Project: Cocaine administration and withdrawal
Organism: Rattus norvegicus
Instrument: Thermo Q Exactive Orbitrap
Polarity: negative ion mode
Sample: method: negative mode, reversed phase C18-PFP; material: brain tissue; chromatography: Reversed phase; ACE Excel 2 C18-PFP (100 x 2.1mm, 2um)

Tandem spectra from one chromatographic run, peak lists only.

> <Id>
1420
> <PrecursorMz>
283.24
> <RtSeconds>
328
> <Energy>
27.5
#mz	Height
125.09	50
170.26	65
264.21	999
265.19	86

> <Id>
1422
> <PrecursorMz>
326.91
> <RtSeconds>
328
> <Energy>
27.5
#mz	Height
183.08	74
184.01	57
184.95	83
281.33	102
308.56	124
309.21	999
310.18	100
311.31	73

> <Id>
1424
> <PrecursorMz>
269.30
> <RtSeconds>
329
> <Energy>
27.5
#mz	Height
251.25	369
252.19	56
269.23	999

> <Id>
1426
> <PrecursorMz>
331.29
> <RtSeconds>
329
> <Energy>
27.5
#mz	Height
233.17	58
287.30	430
288.34	89
313.27	999
314.37	293
331.32	46

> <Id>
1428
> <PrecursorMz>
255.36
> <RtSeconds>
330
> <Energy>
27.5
#mz	Height
121.09	28
169.22	11
171.14	12
211.26	33
224.35	12
226.36	38
227.11	27
237.12	194
238.15	43
255.21	999

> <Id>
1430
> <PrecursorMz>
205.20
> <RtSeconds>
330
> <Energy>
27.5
#mz	Height
189.08	46
190.13	10
205.18	999

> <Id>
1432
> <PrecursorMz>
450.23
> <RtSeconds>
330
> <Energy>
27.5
#mz	Height
253.20	999
254.20	120

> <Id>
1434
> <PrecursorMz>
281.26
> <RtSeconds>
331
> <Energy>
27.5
#mz	Height
263.15	999
264.28	83
281.25	274

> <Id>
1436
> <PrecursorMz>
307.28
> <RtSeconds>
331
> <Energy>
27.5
#mz	Height
287.28	62
289.27	999
290.34	295

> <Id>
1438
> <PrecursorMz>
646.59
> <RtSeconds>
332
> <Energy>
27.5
#mz	Height
237.35	61
261.32	60
263.18	214
347.34	107
364.40	282
365.36	482
366.49	200
367.45	125
390.43	999
391.52	246
392.43	199
393.41	65
406.42	159
598.69	126
599.68	57
614.63	290
615.83	178
616.66	734
617.62	340
627.53	440
628.66	304
629.67	88

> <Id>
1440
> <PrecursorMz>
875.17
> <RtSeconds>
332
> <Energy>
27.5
#mz	Height
726.55	212
727.58	98
728.69	64
741.66	999
742.75	680
743.74	244
753.65	50
813.65	42

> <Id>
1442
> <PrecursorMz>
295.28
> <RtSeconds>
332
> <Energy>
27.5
#mz	Height
108.68	65
155.02	79
167.39	47
169.05	68
183.79	72
189.08	128
209.01	64
213.18	43
225.23	83
236.10	87
237.15	184
238.04	54
251.22	135
252.24	41
267.48	59
277.23	999
278.28	330
280.27	50
282.18	53
291.30	63
293.24	79
295.27	771

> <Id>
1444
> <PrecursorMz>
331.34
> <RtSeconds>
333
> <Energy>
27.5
#mz	Height
313.26	999
314.37	224
331.27	49

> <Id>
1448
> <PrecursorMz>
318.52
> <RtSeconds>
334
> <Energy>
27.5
#mz	Height
273.13	87
285.19	154
297.93	222
298.57	999
299.42	262
304.13	46
318.56	53

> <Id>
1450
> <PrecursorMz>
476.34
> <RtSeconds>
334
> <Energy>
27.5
#mz	Height
279.22	999
280.19	60

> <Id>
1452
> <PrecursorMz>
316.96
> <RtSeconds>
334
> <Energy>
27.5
#mz	Height
90.06	83
272.10	146
296.35	71
297.58	999
302.94	167

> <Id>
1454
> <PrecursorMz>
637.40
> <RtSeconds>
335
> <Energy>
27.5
#mz	Height
237.43	117
263.39	124
267.31	156
317.76	214
335.44	120
353.47	362
354.46	165
378.80	266
379.47	203
380.49	143
417.28	220
418.47	226
505.42	999
506.36	848
580.00	138
580.61	118
582.62	216
587.79	139
605.73	883
617.98	141
619.69	124
637.03	158

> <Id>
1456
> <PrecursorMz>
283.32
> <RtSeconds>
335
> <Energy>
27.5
#mz	Height
251.08	31
265.23	619
266.19	192
283.34	999

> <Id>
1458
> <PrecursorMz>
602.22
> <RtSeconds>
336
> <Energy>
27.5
#mz	Height
283.33	230
317.50	279
339.14	109
455.24	999
481.25	188
499.58	45
501.62	87
526.55	63
527.54	56
528.64	76
540.26	876
543.47	60
545.49	82

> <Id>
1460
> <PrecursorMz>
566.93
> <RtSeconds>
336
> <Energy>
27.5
#mz	Height
295.17	192
310.32	128
311.36	413
312.30	130
336.25	102
337.49	133
338.88	270
340.59	209
353.59	246
365.47	350
477.28	112
504.75	83
507.52	203
519.57	165
522.65	118
533.56	262
534.58	93
535.65	999
536.64	88
547.53	145
549.35	367
566.72	214

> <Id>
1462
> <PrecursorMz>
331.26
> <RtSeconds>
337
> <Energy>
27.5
#mz	Height
313.24	999
314.29	244
331.29	48

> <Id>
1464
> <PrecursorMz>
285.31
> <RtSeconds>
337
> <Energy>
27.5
#mz	Height
258.18	104
266.30	999
267.02	98
285.52	101

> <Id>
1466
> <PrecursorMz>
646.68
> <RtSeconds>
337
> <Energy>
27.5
#mz	Height
237.28	57
263.35	163
347.31	113
364.36	299
365.40	470
366.43	192
367.46	153
390.44	830
391.47	226
392.45	245
393.42	64
406.39	173
408.46	59
598.65	146
599.72	62
614.58	311
615.65	155
616.71	999
617.66	348
627.57	563
628.59	273
629.54	113

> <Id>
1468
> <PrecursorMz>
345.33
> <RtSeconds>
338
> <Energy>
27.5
#mz	Height
313.36	999
314.38	152

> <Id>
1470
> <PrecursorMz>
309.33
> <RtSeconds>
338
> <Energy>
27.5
#mz	Height
113.23	68
280.45	71
291.22	999
292.27	140
309.25	522

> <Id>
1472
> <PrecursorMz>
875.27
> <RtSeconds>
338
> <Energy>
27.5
#mz	Height
726.52	145
727.70	49
728.69	160
741.70	999
742.70	494
743.64	227
813.77	53

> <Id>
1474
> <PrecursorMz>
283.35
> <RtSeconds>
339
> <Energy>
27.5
#mz	Height
82.99	50
134.95	37
186.91	82
221.28	35
239.09	223
250.26	44
253.01	61
264.21	130
265.42	873
266.37	105
283.34	999

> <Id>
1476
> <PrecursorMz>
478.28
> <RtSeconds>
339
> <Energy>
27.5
#mz	Height
281.22	999

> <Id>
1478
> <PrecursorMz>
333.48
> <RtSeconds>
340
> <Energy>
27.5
#mz	Height
314.36	999
315.28	148

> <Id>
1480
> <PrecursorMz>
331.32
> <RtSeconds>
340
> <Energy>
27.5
#mz	Height
313.36	999
314.27	149

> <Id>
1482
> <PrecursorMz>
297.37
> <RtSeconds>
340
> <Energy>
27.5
#mz	Height
183.01	415
184.05	119
191.15	48
198.02	149
233.15	78
238.07	52
240.03	71
240.97	111
242.25	102
251.34	47
253.24	245
264.41	57
265.09	73
268.69	64
279.13	999
280.19	252
281.16	217
282.10	96
283.22	91
293.44	77
294.30	65
297.37	340

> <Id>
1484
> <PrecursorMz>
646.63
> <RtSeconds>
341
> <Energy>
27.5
#mz	Height
261.27	59
263.29	229
347.34	116
364.36	325
365.46	501
366.44	263
367.38	185
390.46	999
391.38	232
392.45	306
393.54	86
406.37	191
408.49	76
598.65	147
599.64	71
614.66	353
615.72	141
616.66	981
617.73	392
627.61	787
628.59	433
629.63	165

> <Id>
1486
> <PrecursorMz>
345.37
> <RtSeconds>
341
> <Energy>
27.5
#mz	Height
313.29	999
314.26	197
331.29	47

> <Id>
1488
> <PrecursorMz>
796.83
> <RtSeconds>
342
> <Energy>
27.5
#mz	Height
311.31	175
476.37	335
477.56	44
511.14	62
518.55	51
536.60	203
634.71	299
680.59	233
681.67	107
694.66	48
695.60	51
698.51	56
731.36	802
732.39	241
733.38	91
734.44	60
749.34	999
750.28	185
751.28	126
759.67	44
775.23	522
776.17	122

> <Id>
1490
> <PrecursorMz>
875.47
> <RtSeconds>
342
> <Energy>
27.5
#mz	Height
726.61	86
727.93	100
728.70	544
741.67	999
742.71	577
743.69	230
754.62	71
813.65	58

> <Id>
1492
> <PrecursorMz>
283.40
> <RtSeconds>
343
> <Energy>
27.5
#mz	Height
82.96	100
109.10	80
135.11	113
159.03	104
170.84	113
174.15	588
187.13	212
188.19	75
189.15	131
199.19	168
200.09	99
203.22	78
210.94	76
216.94	77
226.20	82
237.19	79
239.07	101
253.05	96
265.25	999
266.38	193
281.32	83
283.38	454

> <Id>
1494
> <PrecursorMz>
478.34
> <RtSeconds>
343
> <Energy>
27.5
#mz	Height
281.27	999

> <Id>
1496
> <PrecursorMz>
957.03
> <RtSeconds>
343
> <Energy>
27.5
#mz	Height
281.27	107
478.33	999

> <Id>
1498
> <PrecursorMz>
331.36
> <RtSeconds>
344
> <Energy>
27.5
#mz	Height
313.37	999
314.30	158

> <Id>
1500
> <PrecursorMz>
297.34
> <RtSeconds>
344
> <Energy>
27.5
#mz	Height
169.76	78
179.04	55
183.09	307
184.03	241
184.95	65
197.26	98
198.00	119
213.28	117
225.30	59
226.08	53
237.09	54
253.30	280
254.28	52
265.05	107
278.20	78
279.30	999
280.39	274
281.14	290
281.95	167
282.92	68
294.46	155
297.20	548

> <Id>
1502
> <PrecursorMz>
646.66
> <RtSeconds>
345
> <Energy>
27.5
#mz	Height
237.23	82
263.21	226
347.36	126
364.38	343
365.43	557
366.46	218
367.41	159
390.43	972
391.41	237
392.42	325
393.57	65
406.43	194
408.37	74
598.61	201
599.56	61
614.67	360
615.57	150
616.66	999
617.70	393
627.60	534
628.71	328
629.63	106

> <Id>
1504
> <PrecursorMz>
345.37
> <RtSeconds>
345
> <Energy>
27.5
#mz	Height
313.31	999
314.24	237
331.26	49

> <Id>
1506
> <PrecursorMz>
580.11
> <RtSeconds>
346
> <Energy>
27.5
#mz	Height
433.22	999
459.34	55
518.39	52

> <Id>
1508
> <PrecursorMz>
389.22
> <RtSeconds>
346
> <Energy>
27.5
#mz	Height
297.20	999
315.17	807

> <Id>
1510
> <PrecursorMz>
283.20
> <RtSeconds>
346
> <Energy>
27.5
#mz	Height
83.02	107
109.00	74
135.06	156
155.11	57
159.08	123
161.10	65
163.11	89
169.02	48
173.21	67
174.01	597
184.96	47
187.21	183
189.06	123
199.03	286
200.08	47
214.14	44
255.19	56
263.13	112
265.10	999
266.25	133

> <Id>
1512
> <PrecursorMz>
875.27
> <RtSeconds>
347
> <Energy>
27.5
#mz	Height
726.58	82
727.60	44
728.63	62
741.67	999
742.68	587
743.70	268

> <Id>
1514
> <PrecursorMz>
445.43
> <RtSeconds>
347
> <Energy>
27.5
#mz	Height
191.01	104
295.21	44
313.29	999
314.24	233
415.33	371
416.39	115
427.42	147
428.36	54

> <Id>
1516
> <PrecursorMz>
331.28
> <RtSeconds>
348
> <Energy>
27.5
#mz	Height
313.31	999
314.29	232
331.29	44

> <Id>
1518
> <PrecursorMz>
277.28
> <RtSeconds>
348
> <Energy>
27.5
#mz	Height
179.17	56
233.16	999
257.12	57
259.16	291
275.24	43

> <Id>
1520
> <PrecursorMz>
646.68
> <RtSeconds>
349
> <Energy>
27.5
#mz	Height
237.33	89
261.39	70
263.08	217
347.41	129
364.37	293
365.40	542
366.40	248
367.40	219
390.43	999
391.45	257
392.51	350
393.55	85
406.40	148
408.49	77
598.63	188
614.67	375
615.77	232
616.66	987
617.77	435
627.61	637
628.67	408
629.74	166

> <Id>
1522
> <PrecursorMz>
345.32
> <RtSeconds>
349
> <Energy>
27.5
#mz	Height
313.36	999
314.31	166
331.26	43

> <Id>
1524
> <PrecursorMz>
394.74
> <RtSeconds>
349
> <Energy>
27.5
#mz	Height
277.20	70
307.18	61
309.10	153
323.13	92
329.24	148
331.32	91
336.45	68
338.27	333
339.29	77
349.31	96
351.36	783
353.04	72
358.35	63
363.24	205
365.12	105
366.36	999
367.27	95
375.54	158
376.38	231
377.36	342
380.94	69
394.47	88

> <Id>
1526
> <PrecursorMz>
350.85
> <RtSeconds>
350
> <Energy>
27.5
#mz	Height
233.28	452
259.09	116
277.18	425
323.48	65
330.46	45
335.20	999
336.17	622
337.25	67

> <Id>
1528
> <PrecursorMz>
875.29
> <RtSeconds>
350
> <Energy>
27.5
#mz	Height
726.66	71
727.64	43
728.72	69
741.64	999
742.69	582
743.68	243
813.68	53

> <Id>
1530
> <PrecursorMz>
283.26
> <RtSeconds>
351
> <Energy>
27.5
#mz	Height
83.11	30
109.15	32
135.14	93
159.24	55
174.31	54
187.02	90
188.12	51
188.99	41
200.14	42
229.00	36
239.30	51
247.24	45
251.99	32
265.25	694
266.41	171
283.34	999

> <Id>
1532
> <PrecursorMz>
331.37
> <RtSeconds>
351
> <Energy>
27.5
#mz	Height
313.27	999
314.24	151

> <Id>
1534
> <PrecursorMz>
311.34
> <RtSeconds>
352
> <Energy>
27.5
#mz	Height
182.92	126
184.06	43
293.29	999
294.34	134
311.36	190

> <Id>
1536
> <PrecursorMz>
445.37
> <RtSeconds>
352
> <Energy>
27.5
#mz	Height
191.02	94
295.25	40
313.21	999
314.23	214
415.34	307
416.31	102
427.37	122
428.41	57

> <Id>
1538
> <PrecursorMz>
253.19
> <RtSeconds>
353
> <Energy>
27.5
#mz	Height
83.01	9
97.10	16
167.09	7
182.94	9
223.26	7
235.20	170
236.29	45
253.18	999

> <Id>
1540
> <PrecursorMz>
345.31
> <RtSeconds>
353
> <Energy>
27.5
#mz	Height
313.26	999
314.30	212
331.31	52

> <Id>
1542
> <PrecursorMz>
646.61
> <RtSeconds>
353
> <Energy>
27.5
#mz	Height
237.26	87
261.22	67
263.20	269
347.40	153
364.43	331
365.36	631
366.36	242
367.44	196
390.39	999
391.43	227
392.53	339
393.56	92
406.45	224
598.59	160
599.59	89
614.65	415
615.80	250
616.65	987
617.70	418
627.59	668
628.69	478
629.70	132

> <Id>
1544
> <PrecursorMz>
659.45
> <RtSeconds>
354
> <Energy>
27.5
#mz	Height
263.29	86
311.69	68
347.27	66
361.37	59
365.22	429
366.35	71
378.40	117
379.38	273
390.52	66
404.43	827
406.54	65
420.36	159
598.45	134
612.56	135
616.55	100
617.60	90
627.54	999
628.65	642
630.63	685
640.94	139
641.76	309
642.60	192

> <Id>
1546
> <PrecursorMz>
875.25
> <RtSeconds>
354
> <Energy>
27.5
#mz	Height
726.60	85
728.74	44
741.64	999
742.70	659
743.74	267
813.85	43
